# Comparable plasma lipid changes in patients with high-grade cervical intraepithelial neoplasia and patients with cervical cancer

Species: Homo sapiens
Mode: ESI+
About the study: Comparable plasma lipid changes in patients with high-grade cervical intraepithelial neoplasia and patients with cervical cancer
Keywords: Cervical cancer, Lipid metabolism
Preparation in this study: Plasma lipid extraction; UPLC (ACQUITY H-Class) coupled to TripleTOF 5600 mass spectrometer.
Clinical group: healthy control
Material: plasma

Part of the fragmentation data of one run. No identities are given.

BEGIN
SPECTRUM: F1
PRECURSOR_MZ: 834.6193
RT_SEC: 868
Mass Int.
832.112 11
834.617 100
834.625 94
END

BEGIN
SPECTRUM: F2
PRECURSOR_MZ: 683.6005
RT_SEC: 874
Mass Int.
383.303 11
384.311 11
410.335 11
550.476 11
578.490 11
578.524 17
578.531 17
631.620 23
683.595 100
683.607 82
END

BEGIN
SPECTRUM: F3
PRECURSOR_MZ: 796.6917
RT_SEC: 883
Mass Int.
191.975 7
796.690 99
796.702 100
END

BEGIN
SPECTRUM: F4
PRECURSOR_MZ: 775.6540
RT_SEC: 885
Mass Int.
59.060 5
775.647 100
775.659 90
END

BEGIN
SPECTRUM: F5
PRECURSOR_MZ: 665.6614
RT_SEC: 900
Mass Int.
647.626 27
647.637 63
647.651 64
647.659 60
647.666 50
647.676 37
665.652 69
665.663 97
665.671 100
END

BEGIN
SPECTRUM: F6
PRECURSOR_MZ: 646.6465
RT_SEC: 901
Mass Int.
278.283 5
616.628 5
628.647 5
646.646 100
646.653 56
END

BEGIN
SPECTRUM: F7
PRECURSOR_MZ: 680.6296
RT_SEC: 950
Mass Int.
383.368 12
680.634 100
END

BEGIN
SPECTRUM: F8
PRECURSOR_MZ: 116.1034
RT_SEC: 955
Mass Int.
72.083 5
74.099 100
END

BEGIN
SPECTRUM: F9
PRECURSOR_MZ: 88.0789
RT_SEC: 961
Mass Int.
88.111 38
88.113 81
88.114 100
88.115 48
88.117 19
END

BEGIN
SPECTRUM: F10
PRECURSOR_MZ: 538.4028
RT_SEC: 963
Mass Int.
281.063 12
283.044 19
343.002 7
505.097 12
521.137 15
538.398 100
END

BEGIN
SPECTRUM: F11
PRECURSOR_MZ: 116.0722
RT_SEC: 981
Mass Int.
72.085 6
74.098 100
END

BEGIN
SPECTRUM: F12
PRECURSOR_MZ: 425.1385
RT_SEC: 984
Mass Int.
425.083 24
425.124 41
425.130 59
425.136 64
425.141 76
425.150 100
425.156 47
425.165 41
425.173 29
425.197 34
425.214 29
425.223 29
425.278 24
425.310 34
425.348 24
425.360 29
END

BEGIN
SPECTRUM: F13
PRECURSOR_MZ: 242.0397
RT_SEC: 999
Mass Int.
140.997 36
165.003 30
181.025 23
181.974 23
182.016 30
182.024 100
182.028 59
182.988 17
183.991 30
242.038 59
END

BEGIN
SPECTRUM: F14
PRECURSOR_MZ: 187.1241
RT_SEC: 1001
Mass Int.
85.946 11
88.022 11
104.995 22
127.949 11
127.954 22
144.969 11
145.095 17
169.962 61
169.966 100
169.970 39
169.973 22
187.122 55
187.128 50
END

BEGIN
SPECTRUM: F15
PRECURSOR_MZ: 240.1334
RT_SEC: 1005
Mass Int.
127.085 25
127.088 27
137.997 13
179.025 13
180.024 29
180.030 27
180.977 13
180.992 13
240.136 100
END

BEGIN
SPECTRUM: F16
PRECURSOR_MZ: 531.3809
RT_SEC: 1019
Mass Int.
513.307 10
531.380 100
531.386 60
END

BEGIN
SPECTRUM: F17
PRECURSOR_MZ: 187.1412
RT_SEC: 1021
Mass Int.
83.088 20
104.991 30
105.027 30
127.956 40
145.093 30
169.959 50
169.963 100
169.966 100
169.970 100
169.974 60
END

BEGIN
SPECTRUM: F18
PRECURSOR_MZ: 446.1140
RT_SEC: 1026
Mass Int.
59.062 65
168.140 65
430.088 65
446.116 100
END

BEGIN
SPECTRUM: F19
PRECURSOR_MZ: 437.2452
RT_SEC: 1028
Mass Int.
181.021 19
181.025 29
377.120 24
437.244 100
END

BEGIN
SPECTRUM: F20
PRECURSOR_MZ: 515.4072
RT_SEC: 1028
Mass Int.
143.014 11
329.210 23
457.281 15
457.296 38
457.302 20
457.308 27
457.314 35
457.329 15
515.403 65
515.410 100
END

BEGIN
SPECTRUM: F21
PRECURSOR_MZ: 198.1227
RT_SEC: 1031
Mass Int.
127.955 16
139.121 27
156.040 11
156.068 16
156.073 22
156.077 22
156.080 22
157.031 22
198.120 100
END

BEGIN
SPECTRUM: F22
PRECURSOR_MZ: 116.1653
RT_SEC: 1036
Mass Int.
72.082 6
74.098 100
END

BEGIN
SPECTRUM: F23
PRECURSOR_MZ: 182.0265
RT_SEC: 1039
Mass Int.
121.955 22
121.959 39
139.961 17
139.967 100
140.999 28
141.011 11
145.954 11
163.964 39
163.969 55
182.024 22
END

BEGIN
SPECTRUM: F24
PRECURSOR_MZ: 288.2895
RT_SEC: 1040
Mass Int.
59.062 11
159.138 22
213.165 22
271.182 11
271.210 11
271.249 22
271.261 66
271.268 39
271.275 28
288.291 100
END

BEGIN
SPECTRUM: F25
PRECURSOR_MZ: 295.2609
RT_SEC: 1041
Mass Int.
245.224 47
263.228 27
263.237 47
295.259 94
295.263 100
END

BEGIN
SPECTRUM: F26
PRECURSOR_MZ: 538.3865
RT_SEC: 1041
Mass Int.
281.068 14
283.051 22
505.087 22
521.127 22
521.156 15
538.385 93
538.391 100
END

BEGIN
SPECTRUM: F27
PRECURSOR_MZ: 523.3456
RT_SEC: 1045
Mass Int.
465.285 100
465.297 91
465.303 100
465.310 52
465.319 17
523.343 39
END

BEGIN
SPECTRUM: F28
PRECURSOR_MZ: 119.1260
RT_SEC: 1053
Mass Int.
60.044 15
60.048 20
87.099 35
91.053 50
91.057 55
91.061 25
119.125 100
END

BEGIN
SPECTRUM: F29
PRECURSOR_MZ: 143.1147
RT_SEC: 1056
Mass Int.
55.058 7
59.063 13
84.085 27
101.107 33
101.110 27
125.021 13
143.115 100
END

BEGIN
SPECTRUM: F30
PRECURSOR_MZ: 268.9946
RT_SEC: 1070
Mass Int.
104.991 23
104.994 36
105.033 9
186.991 72
186.997 72
187.002 36
268.995 100
END

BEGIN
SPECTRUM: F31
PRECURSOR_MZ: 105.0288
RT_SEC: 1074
Mass Int.
61.003 3
62.986 3
62.991 3
76.957 3
77.037 3
79.051 3
105.028 89
105.031 100
END

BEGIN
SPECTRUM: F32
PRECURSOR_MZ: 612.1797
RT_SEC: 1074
Mass Int.
177.105 5
549.986 11
612.179 100
612.186 89
END

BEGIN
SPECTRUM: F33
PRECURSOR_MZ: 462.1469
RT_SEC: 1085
Mass Int.
127.088 5
147.064 11
341.009 17
429.078 22
429.087 22
429.098 28
445.099 22
445.105 67
445.114 89
445.123 100
462.149 78
END

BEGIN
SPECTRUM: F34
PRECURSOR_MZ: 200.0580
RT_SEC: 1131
Mass Int.
98.976 83
98.982 22
139.997 61
140.004 100
158.990 22
158.996 50
159.031 39
159.037 28
200.056 22
200.060 17
END
